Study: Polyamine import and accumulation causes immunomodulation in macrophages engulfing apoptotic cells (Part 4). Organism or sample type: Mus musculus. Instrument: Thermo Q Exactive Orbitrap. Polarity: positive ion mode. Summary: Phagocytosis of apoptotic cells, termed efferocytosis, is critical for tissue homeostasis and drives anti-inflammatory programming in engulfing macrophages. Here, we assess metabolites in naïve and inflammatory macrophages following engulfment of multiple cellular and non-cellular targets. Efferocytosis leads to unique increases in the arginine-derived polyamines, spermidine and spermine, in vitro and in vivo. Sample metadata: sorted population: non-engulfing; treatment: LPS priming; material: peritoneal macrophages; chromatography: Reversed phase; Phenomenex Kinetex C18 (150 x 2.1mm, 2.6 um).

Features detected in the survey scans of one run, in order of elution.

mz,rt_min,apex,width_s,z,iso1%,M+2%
303.920,0.36,4.4e4,5,-,-,-
118.032,0.36,4.3e4,2,-,-,-
142.991,0.36,4.1e4,4,-,-,-
101.985,0.36,3.6e4,2,-,-,-
112.040,0.37,1.3e5,16,-,-,-
197.117,0.37,4.9e4,9,-,-,-
104.046,0.37,4.3e4,11,-,-,-
103.038,0.38,4.6e4,1,-,-,-
160.969,0.38,3.9e4,3,-,-,-
131.070,0.39,3.7e4,2,-,-,-
76.038,0.39,5.1e4,23,-,-,-
109.516,0.40,5.6e4,6,-,-,-
100.059,0.40,4.1e4,4,-,-,-
227.164,0.40,4.1e4,3,-,-,-
114.074,0.40,6.5e4,4,-,-,-
218.984,0.40,4.0e4,4,-,-,-
142.967,0.40,3.9e4,1,-,-,-
331.915,0.40,3.9e4,3,-,-,-
153.127,0.41,5.9e4,21,-,-,-
79.520,0.41,5.9e4,16,-,-,-
109.065,0.41,4.8e4,4,-,-,-
166.047,0.41,3.9e4,3,-,-,-
86.024,0.42,4.2e4,4,-,-,-
80.027,0.42,3.3e4,2,-,-,-
129.054,0.43,5.7e4,4,-,-,-
191.001,0.43,4.8e4,3,-,-,-
140.071,0.43,6.4e4,11,-,-,-
81.521,0.44,1.4e6,9,-,-,-
120.024,0.44,1.9e5,10,-,-,-
85.051,0.44,4.7e4,8,-,-,-
254.948,0.44,4.1e4,3,-,-,-
224.988,0.45,5.6e4,7,-,-,-
128.046,0.45,3.9e4,5,-,-,-
153.077,0.45,3.8e4,2,-,-,-
115.039,0.46,6.4e4,8,-,-,-
71.061,0.46,5.0e4,8,-,-,-
118.032,0.46,5.0e4,4,-,-,-
156.065,0.46,4.7e4,7,-,-,-
101.509,0.46,4.3e4,5,-,-,-
180.044,0.46,3.9e4,4,-,-,-
116.082,0.46,4.8e4,9,-,-,-
83.536,0.47,5.7e4,11,-,-,-
163.965,0.47,4.4e4,3,-,-,-
186.018,0.47,5.0e4,14,-,-,-
140.985,0.47,4.7e4,2,-,-,-
303.920,0.47,4.4e4,6,-,-,-
147.990,0.47,4.2e4,7,-,-,-
213.112,0.47,3.8e4,5,-,-,-
154.086,0.48,5.3e4,14,-,-,-
154.996,0.48,5.2e4,4,-,-,-
109.065,0.48,5.0e4,5,-,-,-
140.070,0.48,4.7e4,1,-,-,-
107.518,0.48,4.6e4,6,-,-,-
137.082,0.48,4.3e4,5,-,-,-
158.117,0.48,5.7e4,8,-,-,-
90.529,0.48,5.1e4,2,-,-,-
100.059,0.49,5.8e4,5,-,-,-
271.226,0.49,4.9e4,5,-,-,-
197.117,0.49,4.7e4,5,-,-,-
96.056,0.49,4.0e4,4,-,-,-
74.024,0.50,5.2e4,11,-,-,-
129.055,0.50,4.8e4,5,-,-,-
126.077,0.50,4.8e4,17,-,-,-
128.082,0.50,4.1e4,3,-,-,-
131.070,0.50,4.1e4,2,-,-,-
94.006,0.50,4.0e4,4,-,-,-
97.029,0.50,4.6e4,4,-,-,-
126.955,0.50,4.1e4,5,-,-,-
154.996,0.51,5.1e4,4,-,-,-
161.003,0.51,4.0e4,10,-,-,-
186.112,0.51,5.2e4,17,-,-,-
109.516,0.51,4.7e4,4,-,-,-
136.087,0.51,3.8e4,2,-,-,-
114.074,0.52,7.0e4,3,-,-,-
74.099,0.53,4.3e4,4,-,-,-
81.521,0.53,1.3e6,3,-,-,-
160.116,0.53,5.4e4,6,-,-,-
76.042,0.53,5.0e4,5,-,-,-
137.071,0.53,4.5e4,6,-,-,-
165.091,0.53,4.0e4,3,-,-,-
152.071,0.53,3.8e4,4,-,-,-
138.480,0.55,3.7e5,2,-,-,-
86.024,0.55,3.7e4,2,-,-,-
191.001,0.55,9.9e4,5,-,-,-
126.972,0.56,1.3e6,2,-,-,-
167.998,0.56,8.8e5,2,-,-,-
140.951,0.56,3.4e5,2,-,-,-
125.964,0.56,3.1e5,3,-,-,-
125.530,0.56,3.1e5,2,-,-,-
116.524,0.56,2.6e5,2,-,-,-
166.991,0.56,2.0e5,2,-,-,-
127.972,0.56,1.3e5,2,-,-,-
100.033,0.57,8.9e5,1,-,-,-
68.994,0.57,8.5e5,1,-,-,-
169.990,0.57,2.1e5,2,-,-,-
155.974,0.57,2.0e5,3,-,-,-
135.530,0.57,1.7e5,2,-,-,-
234.956,0.57,1.4e5,2,-,-,-
300.644,0.57,1.3e5,3,-,-,-
138.995,0.57,1.3e6,2,-,-,-
